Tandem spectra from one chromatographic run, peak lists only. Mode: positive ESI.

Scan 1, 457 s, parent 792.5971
mass/charge,I(rel)
86.0979,2.7
144.1036,2.5
146.9839,2.7
184.0733,5.4
236.1492,8.8
415.2880,0.8
482.3166,3.1
500.4021,0.9
704.5273,2.6
705.5271,1.2
707.4887,4.0
774.6019,0.9
776.6141,1.0
792.5961,100.0

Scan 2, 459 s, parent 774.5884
mass/charge,I(rel)
144.1019,17.6
184.0733,11.7
236.1492,100.0
237.1531,6.8
478.3520,6.4
480.3688,15.6
494.3461,6.5
496.3620,11.8
498.3788,29.5
499.3825,6.7
512.3577,18.2
639.4961,13.8
758.5924,40.9
774.5875,52.5

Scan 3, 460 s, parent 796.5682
mass/charge,I(rel)
113.0600,8.3
144.1038,17.4
184.0735,7.3
317.2088,24.3
318.2125,5.5
415.2823,7.0
429.2605,8.1
695.5200,5.9
709.5009,100.0
710.5040,52.0
711.5152,59.1
722.5374,6.3
739.5117,5.8
796.5626,19.7

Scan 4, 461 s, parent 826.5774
mass/charge,I(rel)
266.1127,32.3
294.1077,10.3
353.1805,11.2
413.3857,7.8
441.2606,23.4
442.2726,7.8
457.2557,100.0
458.2601,25.2
485.2511,36.1
486.2547,9.5
544.3246,71.4
545.3270,24.2
739.5118,8.1
826.5731,15.0

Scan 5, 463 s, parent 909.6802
mass/charge,I(rel)
81.0712,2.8
87.0456,1.7
105.0711,3.1
184.0763,9.9
313.2747,2.0
317.2147,8.8
333.2076,2.2
377.1003,1.7
615.4631,10.9
616.4775,2.4
629.4504,2.0
679.3589,1.8
821.4685,1.7
909.6790,100.0

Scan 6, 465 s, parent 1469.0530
mass/charge,I(rel)
86.0970,14.1
125.0002,4.8
146.9817,11.8
184.0734,100.0
185.0771,4.7
597.4963,2.2
758.5828,2.5
780.5430,2.8
781.5555,3.4
782.5646,5.5

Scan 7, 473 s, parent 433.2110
mass/charge,I(rel)
81.0713,6.0
83.0506,6.6
111.0444,11.0
155.0703,100.0
156.0739,8.9
173.0810,18.9
202.1099,4.7
217.1105,15.8
264.8772,6.9
282.8890,5.9
329.1831,6.0
347.1946,5.1
389.1805,8.0
433.2065,28.4

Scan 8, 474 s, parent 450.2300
mass/charge,I(rel)
81.0710,4.3
90.9780,17.8
111.0453,7.1
123.1179,6.1
127.0766,4.2
155.0703,100.0
156.0758,16.4
173.0807,27.5
202.1109,6.3
217.1102,18.3
389.1890,13.4
433.2074,99.4
434.2104,29.1
435.2195,6.9

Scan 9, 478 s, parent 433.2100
mass/charge,I(rel)
83.0506,6.2
90.9778,4.9
111.0443,13.2
127.0773,5.2
129.0561,2.7
155.0703,100.0
156.0738,11.2
173.0808,20.9
217.1071,15.5
389.1817,8.8
433.2067,35.3

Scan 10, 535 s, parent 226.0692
mass/charge,I(rel)
83.0867,4.5
86.0613,5.5
90.9772,53.6
128.9520,5.2
146.9625,4.1
158.0812,100.0
159.0860,5.1
163.9409,18.8
165.0437,6.2
170.0835,13.8
181.9534,15.7
184.9714,4.8
203.9407,10.7
208.0623,4.9

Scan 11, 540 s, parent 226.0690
mass/charge,I(rel)
86.0611,3.4
90.9721,3.5
90.9771,26.0
158.0811,100.0
159.0845,11.9
160.0984,2.5
163.9425,7.5
165.0434,6.0
170.0829,6.5
181.9528,3.7
184.9716,6.6
186.9577,3.0
203.9415,6.5
208.9465,3.6

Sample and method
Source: Zea mays
Mass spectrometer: Q-Exactive
Health: healthy
Method: Q-Exactive LC-MS/MS
Data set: 3D-Maize I
